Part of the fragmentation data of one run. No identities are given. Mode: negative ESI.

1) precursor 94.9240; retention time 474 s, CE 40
94.9239 = 76.2
84.5727 = 7.4
81.1790 = 6.2
79.9564 = 23.9
78.9579 = 100.0

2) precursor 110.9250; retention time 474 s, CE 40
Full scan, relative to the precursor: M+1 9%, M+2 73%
111.0191 = 47.1
110.9250 = 100.0
110.8974 = 9.6

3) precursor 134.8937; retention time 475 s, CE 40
134.8929 = 100.0
99.9248 = 5.8
92.9186 = 4.2
92.0239 = 8.7

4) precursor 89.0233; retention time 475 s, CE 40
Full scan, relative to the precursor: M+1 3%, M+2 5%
89.0233 = 100.0
87.0074 = 2.4
71.0125 = 3.6
65.6129 = 1.1

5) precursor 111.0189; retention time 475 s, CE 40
111.0189 = 100.0
72.2280 = 14.0

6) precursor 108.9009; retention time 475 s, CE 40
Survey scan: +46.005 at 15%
108.8989 = 100.0
107.1543 = 67.2
92.6791 = 80.1
89.5242 = 87.6
74.8401 = 67.8

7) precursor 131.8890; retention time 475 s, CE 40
131.8889 = 100.0
115.9203 = 9.4
104.9855 = 6.0

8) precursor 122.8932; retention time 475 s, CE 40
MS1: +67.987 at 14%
122.8930 = 100.0
94.9561 = 39.0
80.1503 = 8.5
80.1398 = 8.0
58.0062 = 7.6

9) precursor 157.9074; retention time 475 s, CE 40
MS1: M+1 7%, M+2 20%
157.9075 = 31.4
131.9843 = 6.0
130.9827 = 100.0
125.8723 = 6.8
114.9876 = 18.0
102.9877 = 31.6
86.9928 = 17.7
70.9977 = 11.1
61.9873 = 38.0

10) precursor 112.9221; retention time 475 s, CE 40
112.9223 = 100.0
102.9879 = 8.0
97.9297 = 11.6
68.9946 = 8.0

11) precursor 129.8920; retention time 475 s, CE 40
129.8918 = 100.0
115.9526 = 5.5
102.9876 = 31.9

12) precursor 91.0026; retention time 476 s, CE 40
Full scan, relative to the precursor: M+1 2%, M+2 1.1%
69.3592 = 100.0
51.2575 = 87.5

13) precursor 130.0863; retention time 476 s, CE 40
130.0865 = 100.0
102.9875 = 37.4

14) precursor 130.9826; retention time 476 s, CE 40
115.9199 = 35.7
102.9874 = 100.0

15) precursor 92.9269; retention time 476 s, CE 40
92.9268 = 100.0
90.0868 = 4.3

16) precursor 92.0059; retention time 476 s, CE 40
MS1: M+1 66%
80.1380 = 100.0
72.7240 = 93.8
71.6013 = 79.7
70.1750 = 88.1

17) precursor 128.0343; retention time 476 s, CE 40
128.0337 = 100.0
78.2468 = 17.2
76.3626 = 16.7
54.1309 = 16.4

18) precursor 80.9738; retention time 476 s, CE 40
60.4699 = 100.0

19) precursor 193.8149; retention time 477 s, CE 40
193.8153 = 4.2
160.8414 = 100.0
158.8459 = 9.8

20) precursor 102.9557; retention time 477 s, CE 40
92.9593 = 100.0
72.6613 = 78.5
69.6145 = 68.4

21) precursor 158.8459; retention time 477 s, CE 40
158.8457 = 22.5
141.8675 = 4.2
132.9800 = 7.0
131.9835 = 14.5
130.9827 = 100.0
127.8692 = 6.6
114.9877 = 18.7
102.9877 = 32.8
86.9927 = 19.7
70.9979 = 9.9
61.9872 = 17.5

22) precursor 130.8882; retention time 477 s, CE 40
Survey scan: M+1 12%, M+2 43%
130.8882 = 100.0
102.9874 = 1.6
95.0853 = 0.6

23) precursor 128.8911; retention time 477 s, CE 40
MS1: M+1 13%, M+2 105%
128.8912 = 100.0
102.9879 = 1.2
88.0385 = 0.7

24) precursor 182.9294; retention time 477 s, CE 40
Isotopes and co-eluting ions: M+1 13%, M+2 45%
182.9293 = 51.1
61.9872 = 100.0

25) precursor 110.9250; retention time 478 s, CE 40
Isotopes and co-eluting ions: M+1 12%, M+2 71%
110.9250 = 100.0
65.6935 = 6.6
52.7978 = 5.6
50.3402 = 5.6

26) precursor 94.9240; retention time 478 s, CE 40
94.9239 = 77.2
79.9563 = 27.1
78.9579 = 100.0

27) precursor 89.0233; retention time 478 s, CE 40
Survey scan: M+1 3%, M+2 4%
89.0233 = 100.0
87.0081 = 2.2
71.0127 = 1.9
52.0005 = 1.1

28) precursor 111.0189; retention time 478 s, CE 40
111.0192 = 100.0
57.5338 = 12.1

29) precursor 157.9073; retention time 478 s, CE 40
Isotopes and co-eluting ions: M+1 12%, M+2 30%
157.9072 = 64.3
131.9830 = 6.7
130.9826 = 100.0
127.8686 = 4.8
125.8723 = 10.0
122.8929 = 4.2
114.9876 = 17.9
102.9876 = 32.8
86.9927 = 20.7
70.9976 = 11.1
61.9872 = 79.8

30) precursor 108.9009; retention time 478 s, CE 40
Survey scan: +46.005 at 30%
95.7939 = 100.0
80.0951 = 91.7

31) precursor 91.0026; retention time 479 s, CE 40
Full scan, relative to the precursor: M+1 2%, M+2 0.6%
88.9826 = 100.0
56.8687 = 87.1

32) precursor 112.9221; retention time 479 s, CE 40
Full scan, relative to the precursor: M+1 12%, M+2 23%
112.9219 = 100.0
99.5137 = 6.8
97.9303 = 9.7
80.1409 = 7.5
70.8425 = 5.9
59.9431 = 6.2

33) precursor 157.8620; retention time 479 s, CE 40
157.8632 = 18.8
141.8664 = 4.0
131.9837 = 6.8
130.9827 = 100.0
127.8693 = 4.7
125.8721 = 11.3
114.9875 = 19.6
102.9875 = 33.8
100.9322 = 4.2
86.9926 = 19.5
70.9978 = 10.5
61.9873 = 82.0

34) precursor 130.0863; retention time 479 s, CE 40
130.0862 = 100.0
102.9878 = 23.4

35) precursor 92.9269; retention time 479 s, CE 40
92.9270 = 100.0

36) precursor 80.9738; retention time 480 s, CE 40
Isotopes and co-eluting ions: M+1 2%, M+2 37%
80.9157 = 100.0

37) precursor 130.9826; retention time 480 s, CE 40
102.9870 = 100.0

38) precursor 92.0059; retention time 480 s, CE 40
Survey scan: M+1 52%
85.2284 = 100.0
58.3022 = 90.0

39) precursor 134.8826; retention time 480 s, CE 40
99.9245 = 30.8
92.9189 = 43.1
92.0235 = 100.0

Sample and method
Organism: Homo sapiens
Mass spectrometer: Thermo Q Exactive HF-X Orbitrap
Preparation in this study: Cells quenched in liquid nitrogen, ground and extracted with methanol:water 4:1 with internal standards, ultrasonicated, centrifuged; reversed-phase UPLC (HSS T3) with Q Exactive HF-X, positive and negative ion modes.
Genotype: non-targeting control shRNA
Strain: SNU-668 Erastin-resistant
Material: gastric cancer cells
Method: negative ion mode
Sample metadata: treatment: Control
Data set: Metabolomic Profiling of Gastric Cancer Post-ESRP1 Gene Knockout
